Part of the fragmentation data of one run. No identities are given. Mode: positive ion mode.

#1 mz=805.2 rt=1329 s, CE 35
msms = [(480.9, 100), (642.9, 43), (319.0, 32), (758.8, 3), (717.5, 3), (743.9, 3), (644.0, 3), (643.8, 2), (788.0, 2)]

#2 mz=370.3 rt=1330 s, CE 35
msms = [(122.0, 100), (249.0, 32), (323.9, 8), (123.0, 6), (219.0, 3), (250.0, 3), (325.0, 3), (153.1, 2), (152.9, 2)]

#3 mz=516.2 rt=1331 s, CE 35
msms = [(387.0, 100), (388.0, 20), (241.0, 16), (441.1, 15), (498.0, 4), (209.0, 3), (209.2, 3), (331.2, 3), (442.1, 3), (242.0, 2)]

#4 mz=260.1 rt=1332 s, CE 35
msms = [(97.9, 100), (242.0, 39), (98.9, 6), (243.0, 6), (139.9, 3)]

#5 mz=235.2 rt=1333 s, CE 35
msms = [(86.0, 100), (87.0, 5)]

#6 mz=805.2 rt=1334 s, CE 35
msms = [(480.9, 100), (642.9, 38), (319.0, 37), (643.9, 3), (746.2, 3), (786.1, 3), (463.1, 3), (583.4, 3), (745.6, 3), (361.3, 2), (553.6, 2), (789.6, 2), (677.1, 2)]

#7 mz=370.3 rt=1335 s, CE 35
msms = [(122.0, 100), (248.9, 23), (123.0, 6), (104.9, 3), (250.0, 3), (323.9, 3), (172.9, 2), (324.9, 2)]

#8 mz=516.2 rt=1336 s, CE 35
msms = [(387.0, 100), (388.0, 18), (240.9, 15), (441.0, 12), (209.0, 5), (442.0, 3), (241.9, 2)]

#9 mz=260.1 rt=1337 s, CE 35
msms = [(98.0, 100), (242.0, 33), (98.9, 6), (243.0, 4), (139.9, 3)]

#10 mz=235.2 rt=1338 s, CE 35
msms = [(86.0, 100), (86.9, 6)]

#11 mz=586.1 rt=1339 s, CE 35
msms = [(423.9, 100), (240.0, 18), (424.9, 13), (453.9, 5), (406.0, 5), (325.0, 4), (567.9, 3), (241.0, 2)]

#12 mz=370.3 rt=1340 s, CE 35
msms = [(122.0, 100), (249.0, 27), (123.0, 8), (323.9, 6), (249.8, 5), (250.0, 4), (324.9, 3), (350.9, 2), (173.0, 2), (323.0, 2)]

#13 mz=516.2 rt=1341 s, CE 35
msms = [(387.1, 100), (241.0, 18), (388.0, 15), (441.1, 15), (209.0, 4), (442.0, 2)]

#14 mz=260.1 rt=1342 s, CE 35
msms = [(97.9, 100), (242.0, 34), (98.9, 5), (243.0, 4), (140.0, 3)]

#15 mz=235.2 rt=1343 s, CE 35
msms = [(86.0, 100), (87.0, 6)]

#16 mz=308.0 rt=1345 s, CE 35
msms = [(279.9, 100), (244.0, 82), (265.9, 73), (201.9, 38), (245.0, 22), (280.9, 12), (209.1, 12), (174.9, 10), (208.0, 9), (266.9, 7), (180.0, 5), (237.9, 4), (215.9, 4), (246.0, 4), (246.2, 3), (176.9, 3), (202.8, 2), (282.1, 2), (289.0, 2)]

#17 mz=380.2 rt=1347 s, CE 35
msms = [(200.9, 100), (311.9, 46), (310.9, 20), (362.6, 18), (312.8, 8), (183.0, 8), (309.9, 5)]

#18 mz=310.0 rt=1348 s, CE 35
msms = [(281.9, 100), (267.8, 74), (246.0, 64), (244.0, 41), (203.9, 22), (246.9, 21), (280.9, 21), (245.0, 18), (201.9, 15), (282.9, 12), (177.0, 10), (209.0, 10), (268.8, 9), (266.9, 9), (208.0, 7), (211.0, 6), (201.0, 5), (202.9, 4), (239.8, 4), (210.0, 4), (224.8, 4), (247.9, 3)]

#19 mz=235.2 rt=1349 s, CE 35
msms = [(86.0, 100), (87.0, 6)]

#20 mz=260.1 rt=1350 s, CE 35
msms = [(98.0, 100), (242.0, 35), (99.0, 6), (243.0, 5), (140.0, 3)]

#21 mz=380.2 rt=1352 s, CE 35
msms = [(200.9, 100), (311.9, 45), (362.6, 21), (310.9, 18), (183.0, 7), (309.9, 5), (312.8, 5), (202.0, 3)]

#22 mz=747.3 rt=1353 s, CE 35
msms = [(385.1, 100)]

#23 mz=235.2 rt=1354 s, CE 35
msms = [(85.9, 100), (86.9, 5)]

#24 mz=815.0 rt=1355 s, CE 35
msms = [(439.9, 100), (437.9, 90), (345.9, 23), (441.9, 22), (441.7, 20), (343.8, 17), (533.9, 13), (457.6, 13), (438.8, 13), (242.0, 13), (457.4, 12), (439.0, 11), (531.8, 11), (440.9, 9), (455.3, 9), (536.1, 9), (619.0, 8), (455.6, 8), (243.9, 5), (616.8, 5), (340.0, 5), (456.0, 4)]

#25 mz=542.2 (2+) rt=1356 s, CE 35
msms = [(411.5, 100), (412.0, 30), (410.5, 11), (281.0, 9), (410.8, 6), (381.1, 5), (736.8, 4), (736.3, 4), (412.5, 2)]

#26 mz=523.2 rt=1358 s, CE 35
msms = [(423.9, 100), (324.8, 78), (423.5, 49), (392.4, 41), (504.1, 36), (386.1, 31), (360.0, 24), (361.0, 23), (391.2, 22), (390.9, 20), (393.2, 20), (509.6, 17), (481.9, 17), (423.0, 16), (360.3, 15), (441.6, 15), (391.6, 14), (262.1, 14), (359.1, 14), (440.6, 14), (478.3, 13), (502.8, 13)]

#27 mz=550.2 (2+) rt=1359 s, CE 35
msms = [(419.5, 100), (419.9, 54), (576.9, 21), (420.4, 15), (578.0, 6), (370.0, 5), (421.0, 3), (421.3, 3), (383.3, 3), (575.8, 3), (477.9, 2)]

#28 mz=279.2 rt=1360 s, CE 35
msms = [(262.0, 100), (179.9, 90), (162.9, 40), (144.9, 17), (263.1, 10), (234.7, 9), (262.9, 9), (180.8, 3), (261.2, 3), (181.0, 3), (84.9, 3), (162.2, 3), (126.9, 3), (164.1, 2), (163.8, 2)]

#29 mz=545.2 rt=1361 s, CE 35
msms = [(284.0, 100), (413.5, 14), (412.9, 9), (412.5, 5), (412.1, 3)]

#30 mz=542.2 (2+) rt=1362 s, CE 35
msms = [(411.5, 100), (411.9, 33), (281.0, 7), (410.5, 4), (281.5, 3), (412.5, 3), (410.8, 2)]

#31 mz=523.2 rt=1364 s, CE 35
msms = [(324.8, 100), (423.7, 87), (262.0, 18), (362.2, 12), (361.2, 10), (288.9, 7), (162.9, 6), (261.6, 6), (422.8, 6), (393.1, 4), (270.9, 4), (162.7, 4), (392.4, 4), (343.2, 3), (472.7, 3), (361.9, 3), (505.0, 3), (392.9, 3), (514.1, 3), (506.0, 3), (379.7, 3), (360.5, 2)]

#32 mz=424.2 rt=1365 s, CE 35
msms = [(262.0, 100), (263.1, 11), (387.3, 7), (162.9, 4), (373.8, 4), (374.3, 4), (374.7, 3), (388.4, 3), (234.7, 3), (144.8, 3), (375.2, 2), (234.5, 2), (325.0, 2), (375.0, 2), (324.7, 2)]

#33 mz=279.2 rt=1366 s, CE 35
msms = [(262.0, 100), (180.0, 100), (162.8, 40), (144.9, 18), (234.7, 11), (263.0, 11), (162.3, 6), (180.9, 5), (126.9, 4), (84.9, 2), (145.9, 2), (261.1, 2)]

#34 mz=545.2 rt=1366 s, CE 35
msms = [(284.0, 100), (412.9, 6), (413.4, 5), (414.1, 2)]

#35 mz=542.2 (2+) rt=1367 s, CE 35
msms = [(411.5, 100), (412.0, 33), (281.0, 7), (410.4, 4), (412.6, 3)]

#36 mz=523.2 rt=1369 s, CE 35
msms = [(324.9, 100), (423.7, 80), (262.0, 12), (423.0, 11), (261.8, 9), (271.0, 7), (361.2, 5), (288.9, 5), (507.2, 4), (391.8, 3), (361.9, 3), (162.7, 2), (324.1, 2), (162.9, 2), (235.0, 2)]

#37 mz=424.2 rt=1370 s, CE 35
msms = [(262.0, 100), (263.1, 12), (324.9, 6), (162.9, 3), (373.9, 3), (234.8, 2), (387.5, 2)]

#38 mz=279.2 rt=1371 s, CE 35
msms = [(180.0, 100), (262.0, 99), (162.8, 41), (144.9, 20), (234.8, 13), (263.0, 12), (181.0, 5), (163.9, 4), (127.0, 3), (261.0, 2), (145.8, 2)]

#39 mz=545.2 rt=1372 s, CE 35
msms = [(284.0, 100), (413.0, 5), (413.4, 5), (412.5, 2)]

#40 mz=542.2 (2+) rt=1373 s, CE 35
msms = [(411.5, 100), (412.0, 35), (281.1, 8), (379.0, 4), (412.5, 3), (410.4, 3), (410.7, 2)]

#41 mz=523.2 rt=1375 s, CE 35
msms = [(324.8, 100), (423.7, 87), (423.0, 19), (262.0, 14), (261.6, 8), (162.9, 7), (288.9, 4), (361.3, 4), (288.7, 3), (271.0, 3), (361.0, 2), (392.1, 2), (424.8, 2), (144.8, 2)]

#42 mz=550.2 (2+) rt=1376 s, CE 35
msms = [(419.5, 100), (576.9, 25), (418.8, 12), (418.5, 11), (577.9, 5), (522.1, 4), (421.0, 4), (369.8, 4), (477.9, 3), (421.5, 3), (370.2, 3), (575.8, 3), (421.8, 2), (383.4, 2)]

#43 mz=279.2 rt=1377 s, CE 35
msms = [(179.9, 100), (262.0, 95), (162.9, 39), (144.9, 20), (234.8, 13), (263.0, 9), (180.9, 7), (126.9, 3), (163.9, 3), (84.9, 3), (162.1, 2), (230.5, 2), (235.2, 2)]

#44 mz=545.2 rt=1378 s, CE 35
msms = [(284.0, 100), (413.5, 9), (412.9, 9), (414.0, 3), (333.0, 2), (412.0, 2)]

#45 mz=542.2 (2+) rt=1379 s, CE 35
msms = [(411.5, 100), (281.0, 5), (410.5, 3), (410.8, 2), (412.5, 2)]

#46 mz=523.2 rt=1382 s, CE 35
msms = [(402.0, 100), (324.8, 78), (423.5, 65), (423.8, 54), (422.9, 52), (504.8, 34), (424.9, 29), (424.7, 29), (473.9, 25), (424.1, 23), (261.0, 22), (402.9, 20), (449.8, 20), (391.9, 19), (451.9, 18), (391.5, 17), (261.9, 17), (504.0, 17), (392.6, 15), (505.9, 14), (508.9, 14), (450.0, 14)]

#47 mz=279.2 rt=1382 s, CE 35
msms = [(179.9, 100), (262.0, 100), (162.9, 44), (144.9, 21), (262.9, 12), (263.1, 12), (234.7, 11), (235.0, 8), (181.0, 7), (261.3, 4), (84.8, 4), (243.8, 3), (98.1, 3), (230.5, 3), (162.1, 2)]

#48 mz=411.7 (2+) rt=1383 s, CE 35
msms = [(281.0, 100), (281.5, 22), (231.5, 13), (280.1, 7), (282.0, 5), (232.0, 3), (267.5, 3), (361.8, 2), (299.9, 2)]

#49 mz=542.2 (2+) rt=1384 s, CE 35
msms = [(411.5, 100), (411.9, 34), (410.5, 7), (281.0, 6), (736.7, 4), (412.5, 4), (281.5, 3), (736.4, 2), (736.1, 2)]

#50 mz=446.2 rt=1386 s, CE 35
msms = [(347.1, 100), (419.1, 71), (374.0, 21), (420.1, 13), (348.1, 11), (375.0, 4), (203.0, 2)]

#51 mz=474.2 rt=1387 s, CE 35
msms = [(327.1, 100), (328.1, 20), (345.0, 19), (456.0, 17), (457.1, 4), (346.0, 4)]

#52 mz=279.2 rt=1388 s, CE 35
msms = [(180.0, 100), (262.0, 94), (162.8, 40), (144.9, 15), (234.8, 11), (263.1, 10), (180.9, 5), (230.5, 4), (163.9, 4), (261.2, 4), (244.0, 4), (84.9, 3), (261.0, 3), (126.9, 3), (98.9, 2), (236.9, 2)]

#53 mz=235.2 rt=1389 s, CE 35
msms = [(85.9, 100), (87.0, 5)]

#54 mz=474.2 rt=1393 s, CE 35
msms = [(327.1, 100), (345.0, 17), (328.1, 17), (456.0, 13), (457.0, 4), (346.0, 4)]

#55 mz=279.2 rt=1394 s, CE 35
msms = [(262.1, 100), (179.9, 99), (162.9, 34), (144.9, 21), (263.0, 10), (234.7, 9), (230.4, 8), (261.4, 6), (180.9, 5), (261.0, 5), (236.9, 3), (234.3, 3), (243.8, 3), (126.9, 3), (97.9, 3), (163.8, 2), (84.9, 2)]

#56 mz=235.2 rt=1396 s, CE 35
msms = [(86.0, 100), (87.0, 4)]

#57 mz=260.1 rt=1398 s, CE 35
msms = [(98.0, 100), (242.0, 40), (243.0, 6), (99.0, 5), (140.1, 3), (139.9, 3), (242.6, 2)]

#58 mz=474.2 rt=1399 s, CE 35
msms = [(327.0, 100), (345.0, 26), (328.0, 20), (456.0, 15), (346.0, 5), (457.1, 3)]

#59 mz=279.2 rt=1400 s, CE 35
msms = [(262.0, 100), (179.9, 88), (162.9, 44), (144.9, 19), (234.8, 12), (263.0, 11), (230.5, 9), (261.1, 6), (180.9, 5), (126.9, 3), (84.9, 3), (163.9, 3), (97.9, 3), (244.0, 3), (237.0, 3), (236.8, 3), (235.7, 2), (239.1, 2), (97.1, 2)]

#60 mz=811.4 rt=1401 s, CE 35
msms = [(736.4, 100), (736.7, 70), (679.7, 51), (737.3, 34), (680.3, 29), (649.1, 28), (787.8, 19), (801.8, 18), (680.7, 18), (788.5, 14), (793.3, 12), (347.0, 11), (722.2, 11), (437.9, 10), (788.8, 10), (650.1, 9), (666.2, 8), (665.8, 7), (722.6, 7), (793.7, 6), (722.8, 6), (792.7, 6)]

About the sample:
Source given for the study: Lotus japonicus
MS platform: LTQ-FT (Thermo Fisher Scientific)
Sample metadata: tissue: stem; organism: Lotus japonicus; ecotype: MG-20
Study: Metabolic profiling of flavonoids in Lotus japonicus
Repository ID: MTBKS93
